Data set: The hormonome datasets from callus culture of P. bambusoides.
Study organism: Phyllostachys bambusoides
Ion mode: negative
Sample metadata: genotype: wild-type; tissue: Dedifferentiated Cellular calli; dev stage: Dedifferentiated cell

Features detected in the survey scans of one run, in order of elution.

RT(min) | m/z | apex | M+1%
6.07 | 291.135 | 2.0e4 | -
6.07 | 291.052 | 2.6e3 | -
6.10 | 291.160 | 2.2e3 | -
6.11 | 289.113 | 2.5e3 | -
6.12 | 289.058 | 2.0e3 | -
6.14 | 291.091 | 2.0e5 | -
6.15 | 289.025 | 2.6e3 | -
6.19 | 289.166 | 5.0e6 | -
6.20 | 291.181 | 4.6e5 | -
6.20 | 291.172 | 9.3e4 | -
6.31 | 291.099 | 2.1e4 | -
6.37 | 289.059 | 3.2e3 | -
6.38 | 289.076 | 1.8e4 | -
6.38 | 289.113 | 9.4e3 | -
6.39 | 291.181 | 1.9e5 | -
6.41 | 289.152 | 4.8e3 | -
6.43 | 289.120 | 3.2e4 | -
6.46 | 289.051 | 5.6e3 | -
6.47 | 289.187 | 3.1e3 | -
6.47 | 289.224 | 1.6e3 | -
6.48 | 291.091 | 5.7e5 | -
6.48 | 291.135 | 7.5e4 | -
6.51 | 289.130 | 2.5e5 | -
6.51 | 291.052 | 9.4e3 | -
6.51 | 291.195 | 1.3e3 | -
6.54 | 291.161 | 1.9e3 | -
6.55 | 290.988 | 1.9e3 | -
6.56 | 289.105 | 1.9e3 | -
6.59 | 291.181 | 2.2e5 | -
6.61 | 289.050 | 3.0e3 | -
6.61 | 291.109 | 4.3e4 | -
6.63 | 291.172 | 2.3e4 | -
6.64 | 289.166 | 1.4e6 | -
6.66 | 289.061 | 3.3e3 | -
6.71 | 289.130 | 2.1e5 | -
6.73 | 289.024 | 1.9e3 | -
6.75 | 289.084 | 1.3e4 | -
6.77 | 289.049 | 2.2e3 | -
6.77 | 291.181 | 1.2e5 | -
6.78 | 289.187 | 3.1e3 | -
6.79 | 289.152 | 6.3e3 | -
6.83 | 290.988 | 1.7e3 | -
6.86 | 291.161 | 1.9e3 | -
6.87 | 289.120 | 1.8e4 | -
6.90 | 291.096 | 7.7e5 | -
6.91 | 291.181 | 9.7e4 | -
6.91 | 289.084 | 8.9e3 | -
6.93 | 289.179 | 7.7e3 | -
6.95 | 291.128 | 4.4e3 | -
6.97 | 291.145 | 1.6e5 | -
7.02 | 289.049 | 3.1e3 | -
7.03 | 291.181 | 1.1e5 | -
7.05 | 291.171 | 3.9e4 | -
7.06 | 289.166 | 2.3e6 | -
7.08 | 291.135 | 1.8e5 | -
7.12 | 291.109 | 4.3e4 | -
7.12 | 289.092 | 4.3e5 | -
7.15 | 289.049 | 1.9e3 | -
7.15 | 291.161 | 1.5e3 | -
7.20 | 289.108 | 7.6e3 | -
7.21 | 291.091 | 6.5e4 | -
7.23 | 291.145 | 2.6e5 | -
7.27 | 291.171 | 5.5e4 | -
7.27 | 289.166 | 3.1e6 | -
7.29 | 291.099 | 2.6e4 | -
7.31 | 289.012 | 7.0e3 | -
7.33 | 289.069 | 4.7e3 | -
7.33 | 289.102 | 2.0e3 | -
7.37 | 291.123 | 1.4e3 | -
7.39 | 289.121 | 1.6e4 | -
7.39 | 291.124 | 1.6e3 | -
7.42 | 289.062 | 2.2e4 | -
7.46 | 289.130 | 3.0e5 | -
7.49 | 289.049 | 2.4e3 | -
7.49 | 290.988 | 2.4e3 | -
7.49 | 291.072 | 2.1e3 | -
7.49 | 291.160 | 1.7e3 | -
7.53 | 137.061 | 3.0e3 | -
7.54 | 140.986 | 3.3e4 | -
7.55 | 137.049 | 6.4e3 | -
7.55 | 137.052 | 5.3e3 | -
7.56 | 136.991 | 2.3e3 | -
7.57 | 141.056 | 1.8e4 | -
7.57 | 141.092 | 1.3e4 | -
7.61 | 140.994 | 6.2e2 | -
7.62 | 137.061 | 1.9e3 | -
7.63 | 137.036 | 3.2e3 | -
7.63 | 137.004 | 1.9e3 | -
7.64 | 140.986 | 4.0e4 | -
7.67 | 137.020 | 3.4e4 | -
7.68 | 141.019 | 1.9e4 | -
7.74 | 140.986 | 4.3e4 | -
7.77 | 137.036 | 3.0e3 | -
7.78 | 136.991 | 2.8e3 | -
7.78 | 137.097 | 1.3e3 | -
7.80 | 141.017 | 4.7e4 | -
7.82 | 137.024 | 1.6e5 | -
7.83 | 140.986 | 4.2e4 | -
7.84 | 141.050 | 1.4e4 | -
7.85 | 137.024 | 1.7e5 | -
7.87 | 137.021 | 2.1e3 | -
7.90 | 141.067 | 5.4e2 | -
7.90 | 137.061 | 3.0e3 | -
7.91 | 140.994 | 6.5e2 | -
7.92 | 137.020 | 1.9e3 | -
7.94 | 140.986 | 3.9e4 | -
7.97 | 136.974 | 1.4e3 | -
8.00 | 140.986 | 3.6e4 | -
8.02 | 137.036 | 2.8e3 | -
8.02 | 137.020 | 1.5e3 | -
8.03 | 137.061 | 4.1e3 | -
8.05 | 141.050 | 6.8e5 | -
8.09 | 137.019 | 1.7e3 | -
8.09 | 137.097 | 6.7e2 | -
8.12 | 137.024 | 1.8e5 | -
8.19 | 136.991 | 2.4e3 | -
8.22 | 140.986 | 4.3e4 | -
8.24 | 136.999 | 1.7e3 | -
8.27 | 137.061 | 3.3e3 | -
8.27 | 137.044 | 2.1e3 | -
8.29 | 137.036 | 2.8e3 | -
8.29 | 136.991 | 2.5e3 | -
8.29 | 137.097 | 2.4e3 | -
8.32 | 141.092 | 1.5e4 | -
8.39 | 141.056 | 5.4e4 | -
8.40 | 140.986 | 3.9e4 | -
8.41 | 137.036 | 2.8e3 | -
8.42 | 141.002 | 2.0e3 | -
8.45 | 140.986 | 4.4e4 | -
8.45 | 136.991 | 2.3e3 | -
8.46 | 137.020 | 1.0e3 | -
8.47 | 137.036 | 3.0e3 | -
8.48 | 137.052 | 1.1e3 | -
8.49 | 137.044 | 9.6e2 | -
8.50 | 137.049 | 1.4e3 | -
8.53 | 137.036 | 3.0e3 | -
8.56 | 140.986 | 3.9e4 | -
8.63 | 141.092 | 2.0e4 | -
8.66 | 140.986 | 4.3e4 | -
8.69 | 137.024 | 1.0e5 | -
8.73 | 347.162 | 1.8e5 | -
8.74 | 347.118 | 5.9e4 | -
8.80 | 349.086 | 2.8e3 | -
8.81 | 349.024 | 4.4e3 | -
8.82 | 349.105 | 1.6e4 | -
8.82 | 347.172 | 1.1e6 | -
8.84 | 349.115 | 2.1e4 | -
8.85 | 349.177 | 1.6e5 | -
8.87 | 347.162 | 6.1e4 | -
8.89 | 349.151 | 5.6e5 | -
8.89 | 347.089 | 1.6e5 | -
8.90 | 347.135 | 4.6e4 | -
8.93 | 347.198 | 1.3e3 | -
8.96 | 347.007 | 1.6e3 | -
9.01 | 349.141 | 9.5e3 | -
9.04 | 347.125 | 5.8e4 | -
9.04 | 347.190 | 2.6e4 | -
9.06 | 346.995 | 9.1e4 | -
9.06 | 349.163 | 2.7e6 | -
9.10 | 347.081 | 2.3e4 | -
9.13 | 347.197 | 1.7e3 | -
9.15 | 347.172 | 2.4e5 | -
9.16 | 349.177 | 1.2e4 | -
9.23 | 349.094 | 2.8e5 | -
9.23 | 349.187 | 1.7e5 | -
9.24 | 347.227 | 3.0e3 | -
9.26 | 349.104 | 1.3e4 | -
9.27 | 346.961 | 3.7e3 | -
9.32 | 347.055 | 2.2e3 | -
9.32 | 349.162 | 3.5e3 | -
9.33 | 347.198 | 5.2e3 | -
9.36 | 347.126 | 3.6e4 | -
9.37 | 347.090 | 8.1e3 | -
9.40 | 347.208 | 2.9e4 | -
9.42 | 349.141 | 3.3e4 | -
9.42 | 347.135 | 5.8e5 | -
9.48 | 347.117 | 9.5e3 | -
9.49 | 347.198 | 3.3e3 | -
9.53 | 174.049 | 1.2e3 | -
9.53 | 179.014 | 2.8e4 | -
9.56 | 179.108 | 1.6e3 | -
9.56 | 173.995 | 9.5e2 | -
9.61 | 179.083 | 2.6e3 | -
9.65 | 179.088 | 6.5e4 | -
9.69 | 174.041 | 1.8e3 | -
9.69 | 174.122 | 7.0e2 | -
9.70 | 179.083 | 8.9e2 | -
9.72 | 178.994 | 5.0e3 | -
9.73 | 179.119 | 2.2e3 | -
9.84 | 179.046 | 3.1e3 | -
9.84 | 174.085 | 1.3e5 | -
9.87 | 179.083 | 1.1e3 | -
9.90 | 174.122 | 9.5e3 | -
9.92 | 174.097 | 1.5e3 | -
9.95 | 179.056 | 5.8e3 | -
9.95 | 178.999 | 3.9e3 | -
9.97 | 178.978 | 2.5e4 | -
10.00 | 174.049 | 1.2e3 | -
10.02 | 179.108 | 3.0e3 | -
10.03 | 178.957 | 9.1e2 | -
